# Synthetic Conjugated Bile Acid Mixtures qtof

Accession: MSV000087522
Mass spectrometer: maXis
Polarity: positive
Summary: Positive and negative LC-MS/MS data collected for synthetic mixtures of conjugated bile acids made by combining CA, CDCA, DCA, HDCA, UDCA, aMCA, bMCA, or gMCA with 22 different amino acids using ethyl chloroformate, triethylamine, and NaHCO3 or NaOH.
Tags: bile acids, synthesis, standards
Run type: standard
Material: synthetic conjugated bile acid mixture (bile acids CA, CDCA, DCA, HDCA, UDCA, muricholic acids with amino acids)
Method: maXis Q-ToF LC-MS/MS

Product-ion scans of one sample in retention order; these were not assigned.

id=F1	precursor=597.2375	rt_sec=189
116.070;4.3,
154.022;3.9,
174.025;4.2,
181.097;11.7,
186.134;4.2,
228.098;6.6,
231.075;9.0,
232.057;9.7,
247.068;9.7,
257.052;5.4,
263.103;4.1,
270.020;4.3,
272.132;4.7,
275.064;68.2,
276.062;8.1,
276.830;4.4,
299.124;100.0,
300.127;29.9,
302.001;5.0,
306.037;4.7,
315.863;4.2,
321.107;98.7,
322.108;13.7,
323.146;9.1,
344.091;4.2,
378.029;4.3,
480.074;4.5,
595.381;10.0
//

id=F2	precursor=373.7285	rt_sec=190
83.058;5.4,
95.058;16.1,
109.104;4.7,
110.071;71.7,
111.074;7.7,
114.102;4.0,
130.093;4.5,
147.018;3.4,
156.079;100.0,
158.092;6.2,
159.118;3.7,
175.120;29.1,
177.130;4.6,
182.056;3.4,
195.113;3.7,
195.131;3.6,
200.069;9.0,
201.100;3.9,
219.111;24.2,
236.173;3.5,
243.064;3.2,
259.006;3.2,
260.109;3.5,
265.197;3.2,
275.032;3.6,
285.015;4.7,
349.021;3.2,
373.728;6.2
//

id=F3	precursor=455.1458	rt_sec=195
84.992;2.5,
87.976;5.1,
91.013;5.1,
99.064;3.1,
136.039;2.6,
144.104;4.0,
160.037;8.9,
160.098;2.8,
188.031;28.2,
189.038;3.5,
192.010;11.7,
193.010;2.4,
220.004;90.7,
220.034;3.6,
221.007;7.7,
221.998;7.8,
222.057;2.6,
232.056;5.1,
234.074;45.0,
235.072;6.1,
238.018;4.3,
246.064;2.7,
264.079;13.5,
266.046;100.0,
267.051;17.7,
268.048;3.3,
270.133;12.2,
278.093;2.2
//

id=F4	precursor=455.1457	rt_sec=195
91.011;4.2,
160.034;20.7,
176.076;3.9,
178.062;4.3,
188.034;26.7,
194.005;5.8,
195.064;4.0,
202.022;5.3,
220.004;100.0,
221.006;7.2,
222.003;4.9,
234.074;70.6,
235.080;14.0,
236.084;6.2,
237.151;5.6,
243.124;4.2,
246.064;4.8,
248.107;3.7,
250.010;3.6,
264.088;5.3,
266.046;90.2,
266.085;3.7,
267.052;11.5,
268.046;5.8,
268.063;7.8,
290.090;4.5,
311.948;3.9,
435.140;3.7
//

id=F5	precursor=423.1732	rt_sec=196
84.077;2.2,
103.007;2.4,
116.071;4.6,
120.081;4.9,
144.104;5.7,
145.979;2.5,
160.034;13.3,
162.009;2.3,
162.056;2.8,
176.080;3.3,
182.039;2.3,
188.031;38.9,
189.034;3.6,
194.069;2.7,
205.093;3.2,
220.007;3.6,
227.047;2.3,
232.052;7.6,
234.074;100.0,
235.075;8.5,
236.077;2.4,
238.101;2.3,
250.056;2.9,
252.082;2.6,
287.096;2.3,
297.996;2.3,
316.077;2.9,
355.155;5.3
//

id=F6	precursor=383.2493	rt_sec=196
105.068;6.6,
112.085;8.7,
115.085;12.7,
116.070;41.3,
130.097;26.1,
140.087;7.1,
141.065;5.9,
158.095;44.1,
159.106;6.1,
160.078;7.1,
175.121;100.0,
176.122;7.5,
202.103;5.9,
219.073;7.7,
219.113;49.5,
220.000;8.0,
229.167;6.4,
236.084;5.9,
253.123;5.7,
257.191;7.0,
268.022;6.1,
281.000;6.3,
293.179;6.1,
302.017;6.1,
321.134;7.8,
355.228;6.4,
381.192;8.0,
383.247;84.9
//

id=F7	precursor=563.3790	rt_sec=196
155.088;3.6,
156.080;11.4,
158.094;6.1,
175.117;4.5,
197.130;3.0,
228.054;5.6,
234.077;3.3,
237.120;2.3,
240.119;2.4,
240.140;3.3,
264.075;5.9,
277.197;2.2,
296.984;2.8,
336.241;2.6,
344.024;2.2,
380.978;2.3,
381.171;2.3,
396.946;2.3,
411.988;2.2,
429.999;2.3,
485.124;2.4,
485.336;2.3,
492.321;2.9,
542.336;3.1,
544.332;2.9,
560.333;10.8,
561.343;2.4,
563.382;100.0
//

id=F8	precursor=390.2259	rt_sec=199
76.001;20.8,
82.066;15.3,
84.079;100.0,
98.093;10.9,
100.076;9.8,
102.001;9.8,
112.111;14.2,
121.019;9.0,
127.087;17.5,
132.999;14.2,
149.045;10.1,
150.041;9.0,
151.020;11.2,
151.048;10.9,
153.070;10.9,
155.081;10.4,
156.107;11.2,
159.082;9.3,
165.009;15.0,
166.006;12.0,
173.094;28.1,
192.036;12.0,
193.036;13.1,
195.036;17.8,
208.056;9.0,
209.131;51.9,
210.143;12.8,
255.135;12.3
//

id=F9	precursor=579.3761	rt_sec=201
81.035;4.0,
95.083;3.8,
108.048;3.7,
115.088;4.6,
120.086;3.3,
123.084;3.6,
145.941;3.6,
148.083;3.9,
158.093;5.7,
175.123;7.4,
176.122;6.9,
228.188;2.9,
257.192;3.8,
270.053;3.6,
276.081;3.0,
323.217;3.5,
376.934;4.1,
394.202;4.0,
411.698;4.6,
416.074;3.7,
422.923;3.6,
426.863;3.2,
485.308;3.2,
503.957;3.0,
527.335;3.5,
528.307;3.0,
577.371;3.2,
579.372;100.0
//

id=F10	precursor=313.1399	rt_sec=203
128.070;2.3,
195.113;100.0,
196.116;7.4,
241.120;2.3,
267.097;9.2,
311.156;2.0,
313.139;70.8
//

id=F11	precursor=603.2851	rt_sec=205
195.113;17.7,
196.112;2.6,
267.103;2.1,
313.140;100.0,
314.143;16.2,
315.141;2.5
//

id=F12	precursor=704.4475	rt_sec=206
84.079;3.5,
134.051;5.0,
156.080;4.7,
184.083;5.6,
250.157;7.2,
268.169;4.7,
296.166;17.1,
297.167;6.4,
314.174;14.1,
379.175;3.9,
459.069;4.3,
477.544;3.8,
528.340;5.8,
546.345;5.2,
547.363;4.6,
575.343;4.5,
587.380;4.9,
590.307;12.9,
591.314;4.5,
644.011;7.2,
650.409;3.8,
651.414;4.5,
668.426;12.1,
686.433;38.6,
687.431;14.8,
688.445;6.6,
702.416;4.7,
704.445;100.0
//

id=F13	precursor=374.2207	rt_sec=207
83.058;4.3,
95.058;5.2,
95.104;2.9,
110.070;85.3,
111.075;7.1,
113.071;22.4,
114.054;23.4,
115.085;5.3,
116.070;4.3,
116.087;7.4,
141.062;4.7,
156.078;100.0,
157.080;3.4,
159.078;92.8,
159.117;5.3,
160.079;7.0,
175.124;4.0,
176.106;12.0,
177.110;3.0,
199.156;2.8,
232.057;3.1,
232.094;2.8,
247.164;5.3,
255.169;3.1,
320.094;3.1,
330.114;3.5,
334.842;3.2,
337.249;2.9
//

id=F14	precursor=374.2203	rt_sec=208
79.053;3.8,
93.042;6.4,
95.056;3.6,
110.071;83.2,
111.074;3.8,
112.093;6.2,
113.071;39.9,
114.054;8.6,
114.074;7.8,
115.086;7.7,
116.072;9.0,
125.018;3.9,
142.050;4.3,
143.084;6.7,
156.079;100.0,
157.086;8.6,
159.078;81.6,
161.126;3.5,
161.888;4.3,
176.106;10.1,
179.078;4.3,
200.035;3.8,
200.096;5.0,
211.154;5.3,
214.998;3.6,
228.102;4.3,
278.195;3.6,
340.137;3.9
//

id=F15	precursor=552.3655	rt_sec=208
83.058;14.8,
110.070;60.3,
111.073;80.5,
113.074;24.9,
116.069;18.2,
145.101;17.2,
156.078;81.1,
157.082;99.7,
158.095;31.0,
159.081;99.7,
175.128;21.2,
203.139;18.2,
209.135;22.2,
246.205;13.5,
310.136;12.5,
323.234;41.1,
324.246;14.8,
341.241;17.8,
463.265;14.1,
467.337;17.2,
481.311;19.5,
513.343;24.2,
529.339;16.5,
531.354;39.1,
533.353;17.2,
548.378;27.3,
549.363;100.0,
550.364;27.3
//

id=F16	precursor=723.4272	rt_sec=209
157.111;1.8,
175.120;7.2,
176.130;2.4,
191.799;1.9,
201.102;2.7,
219.112;36.3,
219.243;1.7,
220.115;2.7,
469.382;1.4,
487.322;1.4,
512.344;2.3,
537.393;1.9,
547.301;2.0,
547.387;35.2,
548.389;15.6,
549.370;1.9,
565.403;4.4,
566.381;1.7,
571.779;1.3,
591.855;1.3,
609.340;1.9,
609.372;2.2,
688.395;1.3,
706.399;8.4,
707.408;5.8,
708.386;1.7,
721.414;1.3,
723.428;100.0
//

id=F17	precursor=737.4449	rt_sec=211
79.042;2.4,
116.076;2.0,
175.120;20.6,
187.107;1.9,
201.105;2.7,
209.080;2.2,
209.134;2.2,
219.075;2.7,
219.113;41.7,
220.116;7.1,
339.163;2.3,
390.176;1.9,
470.342;2.0,
505.373;2.0,
529.365;2.7,
545.359;2.7,
547.389;29.0,
548.389;7.0,
549.392;2.5,
565.409;7.3,
582.322;2.3,
590.787;2.5,
603.348;3.1,
609.364;2.6,
695.817;2.0,
720.407;2.0,
734.734;2.1,
737.442;100.0
//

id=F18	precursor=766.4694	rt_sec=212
159.078;4.1,
188.034;3.8,
197.114;3.3,
219.110;35.9,
220.122;3.2,
410.861;3.3,
503.317;3.0,
512.367;3.1,
513.352;2.7,
523.377;4.9,
545.355;3.7,
545.381;5.2,
547.387;24.3,
548.403;3.8,
565.409;4.2,
566.396;3.0,
603.753;2.7,
609.359;9.5,
637.766;2.9,
666.257;2.8,
694.879;3.1,
723.478;10.1,
724.460;5.1,
724.513;2.7,
726.224;3.2,
749.437;4.0,
750.455;2.7,
766.474;100.0
//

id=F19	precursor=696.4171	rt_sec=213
106.053;1.7,
115.086;1.7,
116.069;2.5,
133.096;2.0,
147.117;4.0,
158.092;2.2,
175.121;15.1,
176.125;4.3,
200.072;1.3,
201.098;3.1,
219.112;50.2,
220.112;7.7,
270.112;1.8,
337.260;2.2,
364.988;1.8,
487.361;1.5,
512.357;1.7,
547.386;30.5,
548.393;7.2,
579.332;2.2,
581.287;1.4,
603.331;1.3,
657.229;1.5,
661.296;1.4,
678.394;1.4,
679.430;1.5,
694.630;1.4,
696.418;100.0
//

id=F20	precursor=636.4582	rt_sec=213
110.072;5.1,
129.107;4.6,
130.084;7.1,
163.009;5.3,
175.123;4.3,
200.156;5.3,
328.886;4.9,
406.955;5.6,
414.861;5.5,
501.070;4.6,
501.363;12.4,
519.372;5.3,
531.089;4.5,
543.307;4.8,
555.320;4.6,
559.821;5.2,
561.318;5.2,
567.375;4.6,
583.252;4.6,
585.316;5.5,
591.375;5.2,
600.438;8.5,
601.443;13.0,
603.339;27.9,
619.431;26.1,
620.435;7.9,
634.439;5.6,
636.461;100.0
//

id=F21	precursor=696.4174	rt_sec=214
115.085;1.7,
116.072;2.1,
158.091;3.5,
161.133;1.0,
175.122;18.1,
176.126;1.4,
201.102;2.4,
219.111;48.9,
220.116;4.3,
337.265;1.7,
457.151;1.7,
494.339;3.0,
495.352;1.4,
501.366;1.3,
512.362;1.4,
530.386;1.2,
547.388;45.5,
548.388;16.5,
549.353;1.4,
549.404;3.4,
550.404;1.3,
581.336;1.1,
661.297;2.6,
678.408;2.0,
696.416;100.0
//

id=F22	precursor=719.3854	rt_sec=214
79.052;5.2,
81.068;5.8,
110.073;33.7,
156.079;88.5,
204.062;5.1,
209.137;6.0,
295.244;5.4,
320.977;5.2,
337.261;5.7,
415.969;5.8,
492.323;7.4,
510.332;22.8,
511.338;15.4,
528.343;98.1,
529.351;42.2,
530.361;13.4,
531.351;6.8,
582.071;7.8,
583.147;5.2,
587.380;6.0,
609.381;12.3,
627.280;5.2,
640.288;5.4,
642.285;4.9,
675.396;6.9,
701.377;12.2,
702.372;8.2,
719.388;100.0
//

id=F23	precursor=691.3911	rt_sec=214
84.070;5.9,
112.053;6.3,
115.084;6.3,
119.087;8.5,
147.114;18.1,
156.079;52.5,
157.082;6.1,
175.120;8.3,
182.058;7.8,
200.067;67.3,
209.135;6.3,
213.088;7.0,
219.112;41.9,
253.044;6.1,
475.975;8.2,
494.338;7.5,
501.366;7.0,
506.701;7.8,
519.383;6.3,
530.379;6.1,
547.386;100.0,
561.702;7.8,
565.355;7.3,
565.395;19.5,
584.927;6.1,
587.377;9.0,
594.810;6.6,
634.432;6.4
//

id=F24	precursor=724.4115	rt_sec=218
85.063;1.8,
113.067;1.7,
158.094;4.0,
175.119;10.1,
176.104;2.5,
219.113;15.1,
294.884;2.0,
337.257;3.3,
386.082;1.8,
388.191;1.9,
404.196;1.8,
452.315;2.1,
469.345;1.8,
477.317;2.3,
494.346;1.8,
495.327;2.0,
503.400;1.8,
512.346;2.0,
547.387;68.0,
548.390;24.7,
549.396;6.0,
550.417;2.0,
565.399;5.3,
566.398;3.1,
644.006;2.0,
702.363;2.3,
703.335;1.9,
724.411;100.0
//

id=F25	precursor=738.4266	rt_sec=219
112.088;2.0,
116.071;1.4,
158.096;3.4,
159.080;1.8,
161.135;4.1,
175.122;5.0,
189.170;1.5,
219.114;16.5,
220.116;2.2,
240.135;1.4,
314.997;1.8,
322.736;1.5,
338.258;1.5,
451.907;1.6,
454.991;1.4,
487.354;1.5,
487.840;1.4,
495.916;1.7,
506.005;1.5,
514.349;2.3,
529.383;1.5,
547.387;56.2,
548.393;16.6,
549.391;6.2,
565.393;3.5,
601.155;1.7,
736.409;1.6,
738.429;100.0
//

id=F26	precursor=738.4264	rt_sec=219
84.078;1.3,
86.097;1.4,
102.053;1.7,
158.097;3.6,
175.120;14.8,
219.112;20.4,
220.115;1.5,
494.344;1.6,
495.336;1.6,
513.358;1.6,
529.371;2.0,
547.387;59.5,
547.460;1.3,
548.391;20.1,
549.387;3.6,
565.397;4.2,
566.399;1.4,
572.307;2.7,
738.426;100.0
//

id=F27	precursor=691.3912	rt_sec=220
110.072;46.0,
112.084;4.7,
156.079;93.4,
175.117;4.7,
200.078;4.5,
201.098;4.3,
215.139;4.2,
244.979;4.5,
248.092;9.5,
328.103;4.0,
393.096;5.1,
399.129;4.3,
452.141;4.0,
465.339;4.6,
482.337;9.8,
484.371;4.5,
492.318;10.7,
493.337;9.5,
510.334;37.3,
511.344;19.2,
512.307;4.2,
528.345;100.0,
529.349;40.8,
530.350;7.8,
547.383;5.9,
673.386;7.4,
675.378;5.0,
691.390;79.6
//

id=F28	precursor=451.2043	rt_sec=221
174.051;14.1,
202.048;32.4,
203.051;2.7,
220.057;2.2,
248.090;100.0,
249.092;12.3
//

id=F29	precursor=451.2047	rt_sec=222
91.012;3.9,
174.052;19.5,
202.048;38.8,
203.050;4.2,
248.089;100.0,
249.092;12.5,
266.099;2.6
//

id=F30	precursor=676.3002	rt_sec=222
174.051;2.8,
202.049;6.6,
248.090;100.0,
249.094;14.0,
473.187;29.8,
474.188;7.2,
642.407;2.5,
674.432;2.5
//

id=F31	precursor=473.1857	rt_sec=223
102.056;5.4,
135.090;6.1,
148.117;4.3,
174.053;13.3,
175.051;3.1,
179.024;4.7,
182.103;2.8,
195.034;5.0,
202.047;40.7,
218.073;3.8,
220.058;7.3,
222.937;3.4,
223.098;2.8,
243.088;3.5,
248.089;100.0,
249.092;6.4,
250.096;4.2,
260.085;6.4,
278.110;5.0,
279.088;4.6,
286.050;4.1,
287.054;3.0,
287.112;3.4,
355.022;4.2,
411.959;5.3,
428.262;5.3,
435.215;6.0,
462.415;3.3
//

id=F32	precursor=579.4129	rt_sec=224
109.063;4.2,
158.973;4.3,
172.108;8.0,
217.013;4.5,
229.156;4.6,
248.088;8.8,
260.088;6.9,
278.092;4.9,
284.340;6.9,
310.177;4.8,
319.064;4.8,
319.247;5.3,
333.065;15.1,
337.266;5.9,
352.249;4.8,
355.055;13.2,
359.980;5.2,
368.077;4.2,
375.166;5.3,
389.232;5.2,
439.135;7.6,
455.148;5.2,
526.352;4.5,
527.370;4.3,
547.031;5.5,
577.352;6.0,
577.391;9.8,
579.409;100.0
//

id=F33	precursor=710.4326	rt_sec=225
147.116;2.7,
155.018;4.4,
156.017;2.1,
158.092;4.1,
175.119;4.5,
248.093;4.2,
271.077;3.5,
278.097;1.8,
311.081;3.3,
317.084;4.2,
333.064;3.3,
337.252;2.5,
461.089;2.4,
501.369;2.3,
529.378;3.2,
547.387;56.2,
548.389;19.0,
549.396;3.3,
565.398;4.3,
567.305;1.8,
648.417;2.9,
654.340;2.2,
669.478;1.8,
671.335;7.0,
672.336;5.3,
707.351;6.5,
708.362;4.3,
710.432;100.0
//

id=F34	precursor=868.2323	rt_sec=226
248.090;17.7,
249.092;2.2,
333.064;6.8,
355.047;100.0,
356.050;14.8,
357.046;5.5,
439.139;2.0,
467.169;6.3,
559.335;2.1
//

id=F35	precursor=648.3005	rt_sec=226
202.049;4.0,
232.089;3.3,
242.075;15.7,
248.090;27.5,
252.115;3.2,
260.083;43.8,
261.084;3.0,
269.091;2.5,
278.095;100.0,
279.096;11.0,
280.109;3.3,
296.103;23.2,
327.164;3.1,
333.064;16.5,
334.069;8.6,
335.064;8.2,
345.171;16.6,
346.183;2.9,
353.144;2.7,
399.149;4.4,
417.157;20.5,
418.151;4.8,
435.168;6.5,
436.167;3.6,
445.186;22.0,
446.191;6.4,
463.198;25.6,
464.203;10.0
//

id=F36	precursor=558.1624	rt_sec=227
86.093;3.5,
110.070;4.1,
151.046;18.7,
158.117;5.0,
169.061;22.9,
202.046;10.9,
226.117;6.1,
238.045;4.5,
247.072;3.8,
247.168;4.0,
248.093;26.6,
251.123;4.3,
260.082;6.7,
288.088;4.0,
325.260;7.0,
332.705;5.0,
333.071;8.7,
339.243;4.6,
355.046;100.0,
356.051;11.1,
357.054;4.3,
361.078;4.7,
410.244;4.3,
411.262;3.7,
412.288;7.1,
540.289;6.0,
541.333;5.3,
542.306;13.4
//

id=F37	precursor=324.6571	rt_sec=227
84.995;4.4,
86.095;23.4,
102.054;18.8,
103.005;12.0,
114.130;5.4,
128.003;3.9,
131.089;4.4,
146.012;5.8,
150.008;5.0,
158.119;85.0,
159.122;8.3,
164.026;8.7,
186.112;6.2,
196.066;7.8,
198.084;7.5,
214.076;8.6,
232.088;17.1,
233.087;4.1,
242.070;24.6,
250.101;10.1,
252.112;9.9,
260.085;24.8,
261.085;7.4,
264.077;7.4,
278.093;100.0,
279.100;4.8,
296.105;32.5,
297.105;4.7
//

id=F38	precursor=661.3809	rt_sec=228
110.071;44.1,
111.076;4.1,
133.059;3.7,
138.066;4.5,
147.079;3.6,
156.079;100.0,
157.080;15.6,
158.120;4.9,
248.087;6.2,
273.008;3.9,
301.047;7.0,
302.057;4.9,
319.058;9.9,
337.262;5.8,
343.132;5.8,
372.113;4.6,
415.113;6.4,
433.129;4.2,
446.326;3.7,
482.337;8.2,
492.332;11.5,
510.334;24.7,
511.337;9.7,
528.342;89.7,
529.349;27.8,
530.358;8.4,
643.377;6.6,
661.381;57.9
//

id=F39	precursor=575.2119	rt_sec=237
181.076;11.0,
299.103;100.0,
300.106;17.2,
301.110;2.4
//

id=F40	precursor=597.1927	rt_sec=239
134.048;9.3,
155.068;5.3,
158.082;6.3,
161.090;6.0,
197.140;6.9,
226.106;5.5,
231.117;11.5,
232.032;5.3,
234.132;6.2,
237.169;5.3,
247.052;6.3,
273.018;5.3,
275.043;65.8,
276.046;6.2,
319.241;5.6,
321.083;100.0,
321.138;5.6,
322.093;11.1,
323.157;7.8,
326.166;8.6,
358.129;8.3,
415.683;6.0,
422.054;5.1,
428.183;5.8,
526.242;5.1,
531.281;5.6,
568.300;6.3,
594.409;5.5
//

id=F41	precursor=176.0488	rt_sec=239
84.077;4.9,
85.989;3.4,
86.095;4.9,
91.055;4.7,
99.971;5.9,
101.068;4.6,
117.034;8.3,
120.090;9.3,
123.089;6.4,
126.044;12.2,
126.090;4.2,
129.103;100.0,
130.106;13.4,
131.067;4.7,
132.081;3.4,
142.064;3.6,
143.077;11.9,
144.081;5.8,
154.943;4.9,
159.974;4.2,
170.067;10.2,
174.025;4.7
//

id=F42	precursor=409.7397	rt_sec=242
86.094;13.0,
110.071;24.9,
116.072;19.1,
138.101;10.8,
143.081;9.8,
156.078;58.9,
158.095;13.5,
175.121;100.0,
176.124;9.3,
177.100;7.1,
177.128;7.3,
182.055;9.3,
182.097;41.1,
184.112;13.5,
197.080;7.1,
201.102;23.7,
202.102;7.1,
212.084;8.8,
219.111;91.2,
220.111;22.5,
224.972;9.0,
228.101;31.8,
257.153;9.0,
265.103;7.8,
282.077;11.0,
387.741;12.2,
388.861;7.1,
409.741;24.9
//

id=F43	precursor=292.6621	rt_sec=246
113.982;39.2,
121.103;50.4,
145.098;33.6,
150.009;41.6,
157.104;47.2,
166.012;41.6,
169.105;45.6,
178.102;47.2,
196.113;36.8,
206.117;100.0,
208.121;33.6,
214.128;39.2,
215.124;42.4,
216.114;32.0,
224.128;46.4,
229.126;52.8,
232.125;32.8,
235.140;67.2,
242.151;32.8,
244.127;61.6,
253.140;45.6,
253.198;33.6,
266.147;45.6,
280.157;33.6,
284.163;40.8
//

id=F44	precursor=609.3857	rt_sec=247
116.072;7.0,
130.097;2.0,
158.094;6.4,
159.085;2.6,
175.121;43.6,
176.123;2.6,
219.112;100.0,
220.116;7.8,
221.119;2.1,
228.101;2.4,
229.103;2.8,
337.257;2.1,
355.268;2.1,
504.261;2.5,
547.387;3.7,
554.309;9.0,
562.219;2.6,
591.368;2.0,
607.405;21.5,
609.385;76.2
//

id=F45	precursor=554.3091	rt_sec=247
142.093;3.9,
156.075;4.4,
165.058;3.9,
177.138;3.3,
182.081;13.2,
189.163;5.0,
194.121;4.2,
277.172;3.4,
322.272;3.4,
323.235;4.5,
324.240;4.7,
332.653;3.4,
337.260;7.5,
407.678;3.4,
432.254;3.7,
433.282;4.4,
486.252;3.4,
488.751;3.4,
490.268;7.2,
492.274;21.1,
493.273;8.3,
507.252;3.8,
510.281;26.7,
511.282;5.7,
529.259;5.2,
536.310;5.3,
540.255;3.9,
554.304;100.0
//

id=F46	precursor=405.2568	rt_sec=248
84.079;62.7,
109.065;7.5,
109.098;7.7,
112.083;6.6,
127.085;14.1,
155.085;18.7,
156.083;21.0,
156.128;7.3,
158.098;10.1,
173.096;35.0,
174.098;12.0,
175.081;6.4,
175.122;40.3,
176.127;9.9,
201.095;9.9,
214.171;11.6,
215.180;6.2,
219.112;100.0,
220.115;11.8,
220.138;9.2,
232.063;7.3,
257.178;6.4,
284.173;7.5,
299.115;7.7,
359.237;7.3,
359.734;7.7,
370.277;7.3,
383.256;6.4
//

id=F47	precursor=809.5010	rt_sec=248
84.080;1.6,
121.081;1.8,
158.089;1.8,
219.112;8.6,
314.977;1.5,
380.150;1.4,
386.934;1.4,
499.778;1.8,
514.334;1.4,
518.506;1.7,
519.319;1.4,
529.361;2.6,
532.324;4.5,
534.460;1.7,
547.390;12.5,
548.395;4.2,
549.383;2.4,
554.294;2.9,
554.320;3.6,
555.315;1.7,
556.797;2.1,
565.399;2.0,
583.266;1.8,
632.326;2.0,
696.240;1.7,
746.223;1.5,
789.339;1.7,
809.498;100.0
//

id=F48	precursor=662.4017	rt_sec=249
93.046;7.4,
110.072;36.5,
138.017;5.7,
156.078;88.7,
157.080;7.8,
173.143;4.5,
268.108;4.5,
272.126;7.9,
337.262;10.1,
464.328;5.1,
482.332;6.4,
492.318;8.6,
493.336;5.1,
496.763;4.4,
510.332;38.4,
511.331;16.1,
514.323;4.1,
527.254;4.3,
528.346;29.1,
529.349;24.6,
541.286;4.4,
546.352;100.0,
546.541;4.4,
547.355;24.7,
619.331;5.2,
624.260;4.4,
624.367;5.3,
662.406;8.0
//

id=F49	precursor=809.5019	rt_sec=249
80.951;5.0,
134.047;2.8,
158.093;3.2,
159.076;5.4,
159.096;2.7,
173.130;2.7,
175.120;5.2,
177.055;3.1,
219.112;24.9,
220.118;4.2,
319.101;4.3,
384.156;2.8,
401.201;3.2,
529.350;3.3,
532.323;3.5,
538.289;2.8,
547.387;42.2,
548.379;7.5,
565.397;9.2,
584.068;3.7,
589.756;4.9,
625.955;3.3,
640.161;3.8,
674.473;3.5,
716.289;4.0,
719.287;2.9,
772.055;3.1,
809.499;100.0
//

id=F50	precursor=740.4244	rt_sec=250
116.067;3.5,
156.081;3.0,
158.095;3.8,
159.116;2.2,
175.122;22.0,
198.077;2.9,
219.111;94.8,
220.113;6.0,
232.063;2.0,
255.136;2.1,
337.251;3.4,
419.927;2.0,
505.280;1.9,
540.303;2.3,
554.311;5.0,
740.426;100.0
//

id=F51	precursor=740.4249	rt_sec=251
84.077;2.1,
116.071;1.9,
136.077;4.1,
150.055;1.9,
161.133;2.0,
175.097;2.0,
175.121;29.6,
176.127;3.7,
219.110;83.4,
220.110;4.1,
232.963;1.9,
249.134;2.6,
257.161;2.3,
341.215;2.5,
343.116;2.3,
364.851;2.0,
396.138;2.1,
409.080;2.1,
429.914;2.4,
457.332;1.9,
484.299;1.9,
547.386;2.0,
554.299;3.3,
554.333;2.3,
682.239;2.2,
706.359;3.0,
738.397;3.0,
740.425;100.0
//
